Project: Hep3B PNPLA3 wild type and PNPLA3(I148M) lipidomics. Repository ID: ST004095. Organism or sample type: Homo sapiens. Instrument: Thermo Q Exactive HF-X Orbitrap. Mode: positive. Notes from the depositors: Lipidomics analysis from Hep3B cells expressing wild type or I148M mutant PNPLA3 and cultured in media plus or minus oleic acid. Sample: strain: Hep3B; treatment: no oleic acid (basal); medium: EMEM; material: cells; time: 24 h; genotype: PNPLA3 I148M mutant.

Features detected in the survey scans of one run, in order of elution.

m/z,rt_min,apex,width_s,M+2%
797.5795,12.96,3.6e6,6,-
1486.0843,12.98,6.4e6,7,-
1604.1629,12.98,1.7e6,10,-
864.6377,12.98,9.4e5,6,-
1563.1192,12.99,6.3e6,12,-
214.3459,12.99,2.6e6,16,-
1000.8994,12.99,2.6e6,7,-
817.5795,12.99,1.3e6,7,-
1917.8927,12.99,1.1e6,5,-
330.2790,12.99,9.8e5,5,-
1929.3976,13.01,1.0e6,8,-
1933.8838,13.01,1.0e6,8,-
1005.8558,13.02,2.4e6,10,-
579.5345,13.02,2.2e6,6,-
768.1549,13.02,1.8e6,8,-
1561.1054,13.02,1.5e6,10,-
1605.1645,13.02,1.5e6,13,-
768.9337,13.02,1.4e6,8,-
1578.1460,13.03,5.4e6,10,83
1536.6018,13.03,1.9e6,6,-
1919.8740,13.03,1.7e6,5,-
1548.0966,13.03,1.6e6,5,-
734.5299,13.03,9.5e5,4,-
820.5842,13.05,4.0e6,10,-
631.5653,13.05,2.6e6,12,-
806.5054,13.05,1.7e6,11,-
1547.0875,13.05,1.0e6,5,-
1558.0952,13.06,6.9e6,8,52
763.3582,13.06,2.3e6,10,-
934.6365,13.06,1.4e6,8,-
1930.8812,13.06,1.4e6,4,-
1916.3932,13.06,1.1e6,8,-
607.5567,13.06,1.0e6,10,-
762.3670,13.08,4.8e6,10,-
774.8138,13.08,4.6e6,9,-
908.6212,13.08,2.3e6,10,-
775.8325,13.08,2.3e6,9,-
1516.1276,13.08,2.0e6,11,41
1502.1145,13.08,1.9e6,13,-
768.4230,13.08,1.8e6,8,-
1933.3837,13.08,1.5e6,9,-
783.6371,13.08,1.2e6,15,-
732.5879,13.08,1.2e6,25,-
718.5686,13.08,6.3e5,4,-
1565.1258,13.09,1.7e6,12,-
867.5933,13.09,1.2e6,10,-
1606.1727,13.09,1.1e6,7,-
1562.1150,13.11,7.0e6,12,-
1542.1415,13.11,1.4e6,11,-
888.6469,13.11,1.3e6,19,-
1550.1173,13.11,1.3e6,7,-
534.5243,13.11,8.8e5,5,-
552.5349,13.11,8.0e5,10,-
807.5096,13.11,7.2e5,10,-
540.5344,13.12,1.6e6,8,-
740.5193,13.12,1.1e6,6,-
605.5499,13.14,7.9e6,16,-
653.5493,13.14,3.7e6,6,-
537.5350,13.14,2.0e6,10,-
828.5737,13.14,1.7e6,10,-
1584.1073,13.14,1.4e6,4,-
1588.1286,13.14,1.2e6,10,-
1576.1318,13.14,9.4e5,8,-
815.5620,13.14,7.5e5,29,-
775.5616,13.14,7.5e5,11,-
749.5479,13.14,7.3e5,7,-
755.4814,13.14,7.3e5,11,-
767.7706,13.14,7.0e5,7,-
733.6207,13.15,6.6e6,12,-
832.5820,13.15,3.6e6,21,-
858.5975,13.15,1.0e6,11,-
1534.1816,13.15,8.3e5,10,-
663.4954,13.15,7.8e5,4,-
800.5427,13.15,6.5e5,3,-
658.5398,13.16,5.6e6,10,-
706.5380,13.16,3.7e6,45,-
754.6156,13.16,1.8e6,38,-
641.5137,13.16,8.5e5,6,-
1544.1535,13.16,7.6e5,5,-
684.5555,13.18,4.9e6,9,16
814.5568,13.18,1.1e6,18,-
1001.9049,13.18,8.7e5,55,-
551.6316,13.18,6.9e5,15,-
781.5555,13.18,6.6e5,6,-
1548.1841,13.19,1.2e6,15,-
799.5445,13.19,1.2e6,14,-
1494.1407,13.19,7.9e5,8,-
1574.2011,13.21,9.9e5,14,-
630.5527,13.21,9.3e5,9,-
785.0846,13.21,7.4e5,10,-
550.6282,13.22,1.7e6,11,-
787.5185,13.22,1.5e6,19,-
787.5351,13.22,1.4e6,5,-
813.5478,13.22,1.0e6,9,-
786.1872,13.22,6.9e5,7,-
1599.2114,13.22,6.1e5,19,-
816.5749,13.24,4.0e6,38,-
795.6078,13.24,1.3e6,15,-
804.6205,13.24,1.1e6,20,-
1478.1124,13.24,8.1e5,10,-
1493.1319,13.24,6.2e5,7,-
1568.1596,13.24,6.1e5,15,-
809.6508,13.25,3.9e6,17,-
786.6860,13.25,3.1e6,18,-
1505.1333,13.25,2.5e6,9,22
786.6664,13.25,2.3e6,18,-
790.6119,13.25,1.4e6,22,-
1335.8507,13.25,1.1e6,4,-
1518.1443,13.25,1.0e6,8,-
882.6058,13.25,1.0e6,4,-
750.5261,13.25,6.3e5,7,-
1352.8791,13.25,6.0e5,5,-
766.5354,13.27,6.8e6,10,-
753.5496,13.27,1.8e6,5,-
551.5029,13.27,1.1e6,7,-
782.5054,13.27,8.9e5,6,-
591.5347,13.27,7.9e5,10,-
1526.1159,13.27,7.6e5,9,-
865.5781,13.27,7.5e5,3,-
1488.0997,13.28,4.9e6,6,48
313.2734,13.28,1.6e6,14,-
1534.0933,13.28,9.1e5,11,-
876.5689,13.28,6.0e5,7,-
1531.1491,13.29,4.8e6,9,-
1504.1295,13.29,2.8e6,10,-
810.6512,13.29,1.7e6,13,-
1552.1290,13.29,8.6e5,6,-
826.5587,13.29,7.8e5,16,-
752.5595,13.29,7.6e5,12,-
1569.1587,13.29,7.4e5,7,-
782.6052,13.29,6.1e5,7,-
1482.9052,13.31,2.1e6,7,31
566.5500,13.31,1.5e6,6,-
1148.7647,13.31,1.4e6,8,-
828.5053,13.31,5.9e5,3,-
282.2789,13.32,1.2e6,11,-
788.5206,13.32,6.6e5,8,-
793.0847,13.34,1.8e6,12,-
825.5593,13.34,1.4e6,20,-
781.1820,13.34,9.6e5,23,-
772.6405,13.34,9.6e5,12,-
755.4814,13.34,6.0e5,16,-
571.4603,13.35,7.7e5,22,-
934.6369,13.35,7.3e5,6,-
830.6377,13.37,1.4e6,19,-
704.5199,13.37,6.0e5,12,-
891.5950,13.38,6.2e6,6,15
818.6054,13.38,5.3e6,16,-
824.5566,13.38,2.9e6,21,-
913.5775,13.38,1.9e6,6,-
841.5788,13.38,9.2e5,13,-
794.1045,13.38,7.6e5,25,-
876.5696,13.38,7.0e5,11,-
1279.8236,13.40,3.5e6,6,40
771.6344,13.40,1.7e6,14,-
829.6785,13.40,1.2e6,11,-
798.5959,13.41,3.9e6,34,-
825.6181,13.41,1.5e6,27,-
745.6567,13.41,1.3e6,19,-
703.5741,13.41,9.9e5,44,-
798.5414,13.43,2.2e6,12,-
802.5759,13.43,6.2e5,8,-
1349.0590,13.44,1.2e6,11,-
1106.7551,13.44,1.0e6,10,-
812.5455,13.46,1.3e6,35,-
1323.0419,13.46,1.0e6,7,-
585.4755,13.46,5.8e5,18,-
745.6210,13.47,6.0e6,16,-
848.6170,13.47,1.1e6,16,-
782.6058,13.47,6.0e5,19,-
558.5089,13.49,5.5e6,6,7
1103.9394,13.49,5.2e6,6,35
579.4381,13.49,2.8e6,7,-
523.4717,13.49,2.6e6,5,-
686.5737,13.49,1.5e6,5,-
1309.8352,13.49,1.0e6,9,-
691.5267,13.49,9.7e5,6,-
1129.9552,13.50,4.8e6,6,31
285.2422,13.50,2.9e6,9,-
806.5685,13.52,3.0e6,9,-
986.7125,13.52,1.1e6,6,-
1337.0579,13.52,7.3e5,10,-
1351.0657,13.52,6.5e5,14,-
1560.1942,13.52,6.1e5,16,-
1375.0741,13.55,9.3e5,12,-
740.5562,13.55,8.2e5,18,-
846.5994,13.55,6.1e5,13,-
1080.7403,13.56,2.1e6,8,38
1363.0729,13.56,1.0e6,17,-
777.6095,13.58,4.7e6,23,-
688.5508,13.58,1.9e6,6,-
1171.9444,13.58,5.9e5,6,-
1155.9709,13.59,6.1e6,8,35
862.6310,13.59,5.9e6,16,-
605.4540,13.59,4.7e6,11,14
655.4691,13.59,3.5e6,7,17
1205.9878,13.59,1.5e6,6,-
774.6669,13.59,8.0e5,21,-
1151.0158,13.59,7.7e5,9,-
1253.8090,13.59,7.0e5,7,-
538.5387,13.59,5.9e5,63,-
313.2734,13.61,5.6e6,8,-
549.4875,13.61,4.4e6,10,9
617.5111,13.61,1.6e6,5,-
774.6836,13.61,1.3e6,21,-
934.6369,13.61,1.1e6,6,-
361.2734,13.61,1.1e6,6,-
1568.1601,13.61,6.0e5,13,-
311.2578,13.62,7.1e6,7,-
1181.9864,13.62,5.1e6,11,33
681.4844,13.62,3.1e6,12,19
617.5491,13.62,1.4e6,8,-
662.5340,13.62,9.1e5,8,-
1177.0300,13.62,7.6e5,7,-
813.5499,13.62,7.4e5,32,-
665.5111,13.64,7.9e6,9,11
339.2891,13.64,5.2e6,11,-
797.6535,13.64,4.3e6,18,14
575.5030,13.64,4.1e6,8,-
780.5505,13.64,1.7e6,23,-
643.5288,13.64,1.7e6,9,-
524.5401,13.64,1.6e6,6,-
1232.0017,13.64,1.3e6,9,40
780.9406,13.64,8.7e5,22,-
768.3373,13.64,8.3e5,16,-
593.5129,13.64,8.1e5,8,-
1376.0765,13.64,7.5e5,19,-
807.2760,13.64,5.8e5,15,-
702.5423,13.65,4.6e6,11,-
1528.1292,13.65,8.9e5,8,-
1506.1447,13.65,6.2e5,6,-
631.4696,13.67,5.7e6,9,13
792.5508,13.67,5.1e6,8,-
1208.0018,13.67,3.8e6,6,30
653.5490,13.67,1.2e6,7,-
1258.0174,13.67,1.1e6,7,-
1564.1292,13.67,9.7e5,6,75
1582.1759,13.67,8.0e5,10,-
1149.7959,13.67,7.8e5,8,-
629.5500,13.68,7.8e6,7,-
591.5341,13.68,2.7e6,10,-
1132.7712,13.68,2.3e6,7,32
1401.0878,13.68,1.0e6,6,-
818.5684,13.68,8.0e5,17,-
723.5103,13.68,7.6e5,72,-
754.5346,13.70,1.9e6,17,-
1540.1323,13.70,1.6e6,7,75
1389.0897,13.70,1.1e6,12,50
1544.1611,13.70,1.1e6,9,-
1502.1160,13.70,9.8e5,8,64
766.5717,13.70,9.0e5,19,-
1570.1757,13.70,8.9e5,13,-
1427.1031,13.70,6.2e5,10,-
850.5704,13.71,7.9e5,14,-
728.5586,13.73,2.9e6,12,-
860.6136,13.73,2.9e6,21,-
686.5730,13.73,2.4e6,8,-
850.6317,13.73,2.3e6,18,-
1583.1806,13.73,8.2e5,10,-
804.5747,13.73,6.9e5,17,-
834.5977,13.74,7.7e6,47,-
691.5266,13.74,1.7e6,8,-
1402.0913,13.74,7.4e5,16,-
214.3386,13.74,7.4e5,15,-
700.6063,13.77,6.4e5,68,-
645.5813,13.79,6.0e5,7,-
1263.8310,13.80,1.4e6,6,38
1323.8498,13.80,5.8e5,5,-
794.6056,13.83,5.4e6,18,-
824.6147,13.86,4.1e6,17,-
771.6377,13.86,1.2e6,23,-
658.5954,13.86,7.1e5,65,-
970.7188,13.86,7.0e5,7,-
890.6364,13.88,7.9e5,6,-
804.5498,13.88,7.8e5,6,-
1457.9184,13.88,6.1e5,5,-
847.6895,13.88,5.8e5,11,-
452.3943,13.89,6.0e5,41,-
644.4938,13.91,1.0e6,73,-
641.5492,13.91,6.7e5,7,-
820.6216,13.92,5.3e6,25,-
778.5747,13.92,2.6e6,8,-
1106.7557,13.92,2.5e6,6,18
1181.0392,13.92,2.5e6,5,32
610.5862,13.92,2.3e6,7,-
842.5913,13.92,1.8e6,11,-
604.5065,13.92,1.3e6,6,-
868.6064,13.92,1.2e6,12,-
530.5299,13.92,7.1e5,6,-
713.6554,13.92,6.5e5,34,-
264.2684,13.92,6.5e5,7,-
610.5406,13.94,7.1e6,7,-
631.4696,13.94,4.2e6,7,13
825.6190,13.94,2.2e6,16,-
575.5032,13.94,1.6e6,6,-
313.2736,13.94,1.6e6,7,-
1207.9938,13.94,1.4e6,6,-
1207.0553,13.94,1.3e6,6,-
666.6582,13.94,1.0e6,71,-
684.6110,13.94,9.8e5,47,-
826.6313,13.95,4.9e6,27,-
337.2735,13.95,2.5e6,7,-
274.2738,13.95,2.1e6,33,-
1234.0186,13.95,1.6e6,7,42
584.4726,13.95,1.4e6,70,-
339.2893,13.95,1.3e6,8,-
601.5187,13.95,1.0e6,8,-
1279.8251,13.95,7.6e5,6,48
717.6134,13.95,7.1e5,23,-
619.5298,13.95,6.5e5,7,-
338.3415,13.95,6.0e5,39,-
636.5560,13.97,7.4e6,8,10
686.6272,13.97,4.6e6,62,-
657.4855,13.98,3.5e6,8,12
1260.0334,13.98,8.9e5,7,30
747.6718,13.98,5.8e5,21,-
703.6257,14.00,3.1e6,64,-
1237.8144,14.01,1.4e6,7,32
723.6016,14.03,3.5e6,33,13
729.6612,14.03,2.0e6,28,-
1005.8566,14.03,1.4e6,31,25
1011.9061,14.03,9.9e5,18,32
745.6553,14.05,3.8e6,26,-
707.6052,14.05,1.5e6,33,-
1027.9128,14.05,1.3e6,28,-
725.6873,14.05,6.0e5,30,-
271.1515,14.06,7.9e5,16,-
438.3788,14.06,7.2e5,42,-
824.6611,14.08,6.7e5,7,-
352.2455,14.08,6.1e5,36,-
772.6214,14.09,3.2e6,20,-
683.6570,14.09,8.4e5,57,-
691.5275,14.11,2.1e6,7,17
707.4963,14.11,1.3e6,11,20
742.5726,14.11,7.0e5,27,-
818.5667,14.12,2.8e6,7,-
768.5880,14.12,2.2e6,26,-
686.5739,14.12,1.9e6,9,18
641.5980,14.12,1.2e6,8,-
658.6245,14.12,9.6e5,14,-
468.3893,14.12,6.7e5,56,-
313.3210,14.14,8.0e5,47,-
665.5116,14.14,7.4e5,7,-
719.6497,14.14,7.3e5,61,-
655.5661,14.15,2.0e6,7,-
369.3515,14.15,9.2e5,8,-
672.5254,14.15,8.5e5,52,-
640.5630,14.15,7.8e5,6,-
600.5716,14.15,7.5e5,6,-
618.5814,14.15,7.2e5,6,-
633.5813,14.17,9.8e5,6,-
1566.1483,14.17,9.7e5,6,51
717.5444,14.17,6.8e5,6,-
792.5510,14.18,4.4e6,7,-
888.6470,14.18,3.1e6,13,-
860.6136,14.18,1.6e6,13,-
758.6057,14.18,1.2e6,29,-
1540.1322,14.18,1.1e6,5,57
712.5871,14.18,1.1e6,6,-
910.6359,14.18,9.9e5,8,-
868.1998,14.18,6.8e5,5,-
629.5502,14.20,4.3e6,6,-
827.6342,14.20,2.6e6,27,-
1353.8628,14.20,1.7e6,7,33
1370.8881,14.20,8.1e5,6,45
1120.7717,14.21,1.3e6,8,29
866.2015,14.21,7.4e5,11,-
659.5132,14.21,6.5e5,58,-
891.6656,14.23,1.8e6,15,-
1558.1767,14.24,1.0e6,6,-
796.6208,14.26,6.6e6,13,18
807.6345,14.26,3.7e6,9,-
574.5552,14.26,3.2e6,7,-
592.5659,14.26,3.1e6,7,-
822.6368,14.26,2.8e6,11,-
614.5479,14.26,2.4e6,6,-
660.5563,14.26,9.8e5,6,-
732.5898,14.26,9.8e5,17,-
716.5529,14.26,8.6e5,86,-
818.6027,14.26,6.9e5,11,-
890.6622,14.27,3.6e6,13,-
781.6199,14.27,2.8e6,13,-
782.1853,14.27,2.0e6,4,-
782.6546,14.27,1.3e6,6,-
788.4797,14.27,1.0e6,10,-
852.6461,14.27,8.7e5,20,-
878.5855,14.29,1.2e6,8,-
946.5709,14.29,7.6e5,9,-
610.5398,14.30,4.0e6,6,-
626.5137,14.30,1.6e6,6,-
789.5500,14.30,1.3e6,5,-
346.3326,14.30,1.1e6,7,-
872.5668,14.30,7.6e5,8,-
886.6284,14.30,7.5e5,11,-
820.5840,14.31,6.2e6,7,-
826.5722,14.31,5.0e6,30,21
636.5554,14.31,2.9e6,7,-
862.6304,14.31,2.9e6,12,-
1398.1492,14.31,2.3e6,7,40
782.6202,14.31,1.4e6,11,-
